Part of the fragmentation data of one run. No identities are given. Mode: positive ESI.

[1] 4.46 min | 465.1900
strong (>30%): 331.1339 377.0951 387.1969 433.1584
medium (5-30%): 117.0112 195.0436 213.0544 259.0157 313.1230 321.0325 369.1859 409.1161
weak (<5%): 147.0218 181.0283 447.1729

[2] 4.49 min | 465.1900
strong (>30%): 387.2186 409.1834 433.1512
medium (5-30%): 258.9382
weak (<5%): 213.0703 331.1332 377.1920 408.1892 447.2966

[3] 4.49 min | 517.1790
strong (>30%): 517.1779
medium (5-30%): 409.1787 455.1399
weak (<5%): 456.1482 487.1664

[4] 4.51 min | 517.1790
strong (>30%): 409.2538 455.2060 487.2486
medium (5-30%): 432.8293 453.2291 456.1869 472.9026 478.9622 482.4950 486.0143 488.1930 499.1234 500.2906 508.2440
weak (<5%): 371.2074 422.0640 429.3974 436.4138 440.1740 461.3602 497.1358 504.0267

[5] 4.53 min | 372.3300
strong (>30%): 309.1414 327.1889 355.2502 356.1224
medium (5-30%): 129.0804 147.0095 155.1638 172.1329 259.2299 260.2400 285.0362 291.2853 295.1468 314.3025 317.1702 326.0562 328.1206 338.7832 341.2645 344.2139 354.2258 357.0723

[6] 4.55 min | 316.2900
strong (>30%): 298.2736 299.2181
medium (5-30%): 245.0790 258.0660 259.1996 271.1843 280.2405 281.2626 284.1035 285.1295 288.0591 299.8459
weak (<5%): 114.9751 155.1694 183.1060 208.1703 241.2225 244.1743 256.3237 263.2804 270.0422 272.0812

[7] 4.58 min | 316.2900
strong (>30%): 298.1834
medium (5-30%): 245.0065 253.2641 257.1677 275.1022 281.0571 284.2719 299.1792
weak (<5%): 223.0969 270.2214

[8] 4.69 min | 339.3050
strong (>30%): 183.1511 316.8609 330.9236
medium (5-30%): 192.8025 206.8162 289.1800 321.2822 321.9214

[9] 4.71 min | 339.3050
strong (>30%): 276.2704 283.1816 294.3381 307.2958 321.2768 322.1652
medium (5-30%): 121.1477 155.1379 183.1913 210.1507 225.1178 242.2334 251.2666 265.2117 267.2572 277.2164 279.2999 280.3057 281.2303 293.3352 296.2303 316.7858

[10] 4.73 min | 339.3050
strong (>30%): 276.2755 294.2355 307.0761 321.2573 322.1982
medium (5-30%): 183.1838 205.1603 237.2274 267.1719 283.1029 293.3463 295.1287 296.0738 297.2468 309.1927 311.2351 323.2158
weak (<5%): 137.0541 207.1132 233.1978 239.2428 323.9179

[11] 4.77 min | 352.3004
strong (>30%): 117.0112 118.0142 147.0224 177.0324 277.2177 322.0355
medium (5-30%): 148.0244 182.0999 247.8735 255.9085 324.2433 335.2002

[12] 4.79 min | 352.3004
strong (>30%): 294.2486 334.1573
medium (5-30%): 282.2507 307.3093 317.3560 320.1597 322.2708 323.0698 324.2976 335.1954
weak (<5%): 143.1059 225.1099 271.2714 278.2700 279.1046 294.9939 297.2546 336.2831

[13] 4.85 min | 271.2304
strong (>30%): 211.1138 230.1420 231.9249 253.1608
medium (5-30%): 95.0865 98.9759 109.1023 121.9683 127.0950 147.1189 159.0822 168.0095 183.1177 204.9778 209.1402 211.1502 215.1404 225.1254 225.1669 229.1225 240.2366

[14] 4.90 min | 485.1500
strong (>30%): 455.1990 467.4070
medium (5-30%): 427.2734 429.3078 453.2106 456.2336 468.3982
weak (<5%): 413.4958 422.4770 440.2883 454.3268 471.4386 476.7564

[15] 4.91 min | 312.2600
strong (>30%): 277.2195 294.2456 295.2302
medium (5-30%): 123.1178 214.1823 215.1644 240.1714 249.2223 253.8935 258.1808 259.2084 312.2577
weak (<5%): 121.1015 128.1075 131.0791 135.1175 147.1182 170.9021 184.1343 257.1815

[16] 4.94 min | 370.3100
strong (>30%): 138.9947 328.0839 334.2372 351.0269 361.9666
medium (5-30%): 130.0026 148.8203

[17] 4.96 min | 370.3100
strong (>30%): 197.0767 253.1824 293.2191 307.2450 312.2755 314.2954 325.3633 329.1342 338.2560 352.3040 353.3004
medium (5-30%): 227.2366 247.2691 271.3067 275.2420 282.1382 283.2895 310.2303 324.2699 334.2890 339.0773 355.1264

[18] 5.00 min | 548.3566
strong (>30%): 319.1122 375.1758 391.1703 447.2339
medium (5-30%): 373.1595 409.1810 429.2227 431.2368 465.2443 485.2849
weak (<5%): 503.2924 521.3063

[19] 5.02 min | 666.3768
strong (>30%): 509.1897 621.3159
medium (5-30%): 271.2080 279.1172 335.1801 453.1273 565.2534
weak (<5%): 215.1445 433.1569

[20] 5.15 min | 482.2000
strong (>30%): 465.0183
medium (5-30%): 419.3206 425.2367 426.1968 437.1194 450.1841 452.1957 453.2723 473.8651
weak (<5%): 424.1428 465.7425 470.8115

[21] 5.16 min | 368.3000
strong (>30%): 198.1144 350.1993
medium (5-30%): 102.0096 181.0492 209.8488 290.1780 302.9282 315.3844 332.2227 350.9951 351.0304

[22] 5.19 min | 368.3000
strong (>30%): 350.2172 351.2932
medium (5-30%): 198.1326 290.2987 291.2479 309.2624 310.1772 323.1555 325.0121 327.1856 332.3306 333.3214 336.1857
weak (<5%): 238.2079 292.2361 302.2700 303.1607 306.2490 308.2480 311.1563 322.3961 338.3039

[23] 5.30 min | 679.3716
strong (>30%): 493.4755 607.5908 629.0425 633.2126 634.3145 661.3455 662.2360
medium (5-30%): 169.1002 353.1792 391.1750 451.4966 457.4753 464.4030 496.1194 511.1746 540.4185 575.3386 598.9973 619.1519 638.2706 649.4324 650.1276

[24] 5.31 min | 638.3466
strong (>30%): 526.1874 582.2521
medium (5-30%): 337.0337 393.0894 394.0942 452.1744 525.1864 581.2477
weak (<5%): 106.1163 123.9622 141.1684 164.1685 229.8792 263.9727 280.2596 322.1727 364.2556 453.1743 461.3751 472.1778 543.1857 607.5947

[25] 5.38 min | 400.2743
strong (>30%): 299.1216 300.2098 323.0911 337.3167 355.2822 368.0854 382.2928
medium (5-30%): 199.0786 200.1619 267.1162 311.3439 364.8964 383.2932
weak (<5%): 185.0574 257.1326 273.1735 278.3111 293.1241 304.1007 329.0341 341.2627 354.0764

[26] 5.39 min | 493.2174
strong (>30%): 369.1860 407.1423 463.2054 493.2160
medium (5-30%): 177.0692 181.0277 313.1230 437.1535
weak (<5%): 283.1120

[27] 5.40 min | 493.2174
strong (>30%): 463.2190
medium (5-30%): 369.2241 407.2021 437.1495
weak (<5%): 448.1451 464.3311

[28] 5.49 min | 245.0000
strong (>30%): 147.0779 150.9966 162.9597 187.1613 203.0573 227.0595
medium (5-30%): 116.9550 123.0984 128.8741 132.9773 141.0321 156.9829 171.1409 175.0316 177.2179 179.1581 185.0615 189.2236 213.0199 215.2382 217.1349 228.1677

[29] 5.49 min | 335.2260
strong (>30%): 317.2625

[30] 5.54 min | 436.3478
strong (>30%): 324.0208 379.0818 380.1183 391.2498
medium (5-30%): 190.1162 206.1907 215.1049 216.2381 224.9759 229.0305 247.0608 248.1741 280.1819 281.1438 282.2363 322.9575 338.3039 401.2975 418.3096 419.2943 427.7130
weak (<5%): 230.0894

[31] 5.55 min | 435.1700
strong (>30%): 435.1644
medium (5-30%): 147.1184 148.1217 245.0000 246.0036 247.0045 322.0354 323.0374 378.0984 379.1008
weak (<5%): 149.1250 151.0171 163.0172 215.1458 216.1485 223.0538 224.0572 225.0594 280.1205 281.1233 321.0314 377.0935

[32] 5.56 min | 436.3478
strong (>30%): 323.0587 379.1519 380.1021 391.3556
medium (5-30%): 216.1697 225.0569 229.0447 230.0250 247.0361 280.2603 282.2133 307.2765 322.1736 324.0444 373.2734 381.1162 395.4520 401.4036 418.3560 419.3665 428.0484 428.9598

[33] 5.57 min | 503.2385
strong (>30%): 217.1012 447.1741 503.2374
medium (5-30%): 353.1913
weak (<5%): 135.1181 149.0379 165.0330 297.1284 315.1392 371.2020 391.1112

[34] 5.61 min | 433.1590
strong (>30%): 279.0490 320.9926 377.0801
medium (5-30%): 215.0674 222.9859 244.9637 335.2263 377.7143 433.1581

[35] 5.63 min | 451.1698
strong (>30%): 244.9191 395.0729
medium (5-30%): 198.9877
weak (<5%): 387.1876 433.1946

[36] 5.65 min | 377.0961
strong (>30%): 377.0953
medium (5-30%): 91.0553 163.0172 223.0541 244.9999 321.0319
weak (<5%): 98.9853 105.0710 117.0113 147.0220 151.0170 159.0222 159.0821 181.0279 215.1452 226.9891 241.0649 279.1172 297.1288 345.1707 359.1858

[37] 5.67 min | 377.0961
strong (>30%): 279.1046 321.0092
medium (5-30%): 215.1448 223.0205 345.1402 359.2713

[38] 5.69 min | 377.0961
strong (>30%): 321.0288
medium (5-30%): 215.2073 223.0479 279.0885 345.2119 359.2468
weak (<5%): 245.0424

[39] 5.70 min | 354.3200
strong (>30%): 103.0764
medium (5-30%): 119.0718 285.0135
weak (<5%): 153.0610 170.0999 185.7804 301.0017 336.2222

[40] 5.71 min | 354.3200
strong (>30%): 103.0607 266.9680 309.3249 336.2673 337.2173
medium (5-30%): 138.0762 175.1360 269.1304 278.0920 285.1060 290.9624 310.3152 311.1566 313.9102 319.2595 321.0860 322.2881 325.0393
weak (<5%): 210.1279 238.2499 251.0817 294.0837

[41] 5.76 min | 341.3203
strong (>30%): 269.1917 278.2715 309.1429 323.1685 324.1776
medium (5-30%): 197.2260 241.2285 251.2188 257.2304 277.0977 281.0711 282.2399 285.1288 293.1931 296.2675 297.2745 325.1142
weak (<5%): 213.2196 267.1017 310.2160

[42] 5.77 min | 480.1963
strong (>30%): 395.1056 433.1584 451.1693 480.2002
medium (5-30%): 111.0083 179.0490 331.1351 369.1922 377.0956 387.1972
weak (<5%): 94.9099 119.8505 122.8381 137.9125 182.1803 281.2253 413.6675 424.1318 476.2427

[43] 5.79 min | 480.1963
strong (>30%): 451.0925 463.2657
medium (5-30%): 424.1519 425.2935 433.1629 435.3059 462.5287
weak (<5%): 377.2251 434.2210 448.2477

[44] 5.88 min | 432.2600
strong (>30%): 321.0536 377.1334 387.2177
medium (5-30%): 215.1592 223.1007 245.0146 279.0571

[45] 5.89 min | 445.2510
strong (>30%): 429.0660
medium (5-30%): 335.1210 337.1678 382.3653 389.2595 399.3281 400.3785 409.3087 413.3114 426.3527 427.3718
weak (<5%): 163.0829 357.2088 371.2504 391.2780

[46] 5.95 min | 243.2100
strong (>30%): 145.1612 147.1789 159.1077 161.0827 173.1967 187.1815 201.2082 215.2571
medium (5-30%): 123.0231 131.1419 133.0575 135.1058 149.1780 175.1902 177.1980 187.9741 211.1129 225.1823
weak (<5%): 119.1256 171.1832 199.1865 202.7720

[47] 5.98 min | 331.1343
strong (>30%): 174.9740 231.0223 274.9858
medium (5-30%): 83.0218 180.9596 226.9749
weak (<5%): 101.0241

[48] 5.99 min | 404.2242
strong (>30%): 317.3607 386.2303 387.2342
medium (5-30%): 155.1228 189.9456 200.1869 231.1974 253.1414 255.3213 287.1867 288.2017 297.1712 316.2619 318.2610 323.1774 326.2114 341.2550 348.0937 356.2570 359.3649 368.4308 395.2848

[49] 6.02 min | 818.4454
strong (>30%): 432.3014 689.2018 716.8802 755.4597 782.8949 800.4727 801.4802
medium (5-30%): 265.0685 334.3332 388.1846 398.2404 553.3890 569.1998 591.4543 603.5502 608.2346 741.1785 756.4420 773.4183 788.4559 789.3026 809.2506

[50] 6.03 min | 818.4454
strong (>30%): 220.0119 755.4897 800.5525
medium (5-30%): 265.2068 369.7539 388.0394 432.4529 466.2722 541.2590 561.8796 581.0862 593.5181 621.2714 633.6461 685.9307 725.3586 733.3132 747.8157 759.4083 772.5907 799.9034 801.1842

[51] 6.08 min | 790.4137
strong (>30%): 443.3484 773.2809 777.2651
medium (5-30%): 223.1650 309.3264 403.0874 475.2851 587.5105 591.5288 605.6135 615.3765 618.3929 649.6022 687.0804 703.6340 771.8757
weak (<5%): 338.2350 628.1252

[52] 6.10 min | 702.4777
strong (>30%): 316.2170
medium (5-30%): 263.1372 280.1949 298.2625 331.1157 387.2193 512.3290 660.3301 666.3311 684.3800 685.6572
weak (<5%): 264.0224 317.0609 364.3772 409.2753 503.4612 609.8901 634.2514 639.5784 667.5570 682.4075 694.1318

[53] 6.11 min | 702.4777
strong (>30%): 298.3534 316.2531
medium (5-30%): 281.2806 331.1558 364.3606 387.2870 446.3093 486.9350 631.2646 658.5171 684.6610 685.5684 694.1699
weak (<5%): 425.3246 511.3607 514.6139 571.2466 639.5463 667.5668

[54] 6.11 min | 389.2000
strong (>30%): 332.1374 333.1393
medium (5-30%): 175.0172 277.0748 389.2025
weak (<5%): 176.0212 177.0205 232.0848 276.0762 331.1356

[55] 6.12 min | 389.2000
strong (>30%): 332.1406 333.1301
medium (5-30%): 331.1555

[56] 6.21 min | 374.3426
strong (>30%): 255.1769 311.1767 329.2522 342.3203 356.2760 357.2545
medium (5-30%): 217.0363 223.1662 231.1426 246.2845 276.2516 286.2681 292.1786 297.2646 303.7590 309.2345 314.2094 318.2092 328.3974 339.0573 343.1581 358.1506

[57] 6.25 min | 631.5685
strong (>30%): 409.2911 613.2325 614.4583
medium (5-30%): 205.1867 244.2100 275.1297 316.2420 416.3391 440.4649 473.3095 487.2289 489.2840 523.1998 542.3237 568.3785 574.9031 584.4556 587.5867 595.4554 596.5787 600.2337 603.2382

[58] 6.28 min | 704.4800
strong (>30%): 686.3658 687.4793 704.4769
medium (5-30%): 184.0804 317.3223 318.2867 333.2573 392.3275 448.9209 459.3984 465.3670 503.2622 508.2693 556.3560 563.3201 576.8960 581.9194 593.0350 669.4432 675.3651 688.1543 696.1094

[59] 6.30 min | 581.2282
strong (>30%): 116.9692 195.0380
medium (5-30%): 337.0269 393.0901 525.1851
weak (<5%): 134.9803 469.1210

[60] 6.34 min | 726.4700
strong (>30%): 338.3003 339.2018 708.5356
medium (5-30%): 340.1548 352.4005 363.3262 364.0735 403.2237 409.1838 409.9746 538.4224 632.9318 661.3824 663.5037 666.3965 680.4003 685.3826 690.6104 691.6801 709.4830 718.5199 724.3208

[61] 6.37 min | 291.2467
strong (>30%): 273.1796 274.2184
medium (5-30%): 151.0662 175.1095 177.0443 187.1840 193.0386 207.1863 219.1770 231.1548 235.1765 238.2476 245.2451 255.1624 256.2183 259.1615 263.1195
weak (<5%): 133.1415 179.0487 185.0396 247.2066 272.3317

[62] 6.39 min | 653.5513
strong (>30%): 463.2201 597.2988 635.3990 636.2485
medium (5-30%): 338.2384 355.3631 447.1984 473.3915 477.0845 549.3649 550.3896 559.8784 568.2349 593.4927 595.4016 598.3522 608.9062 621.4232 622.2870 637.3844 640.0559 645.0718

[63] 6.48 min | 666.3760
strong (>30%): 509.1900 621.3162
medium (5-30%): 271.2082 279.1173 335.1802 453.1275 565.2537
weak (<5%): 223.0538 433.1582

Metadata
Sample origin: Mus musculus
Acquired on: LTQ Orbitrap Velos
Preparation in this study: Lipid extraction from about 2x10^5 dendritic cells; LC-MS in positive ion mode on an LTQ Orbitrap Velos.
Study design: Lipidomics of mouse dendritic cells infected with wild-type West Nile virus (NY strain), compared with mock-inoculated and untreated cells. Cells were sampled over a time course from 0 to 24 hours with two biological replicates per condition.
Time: 4 h
Material: dendritic cells
Treatment: West Nile virus wild type (WNV-NY)
Method: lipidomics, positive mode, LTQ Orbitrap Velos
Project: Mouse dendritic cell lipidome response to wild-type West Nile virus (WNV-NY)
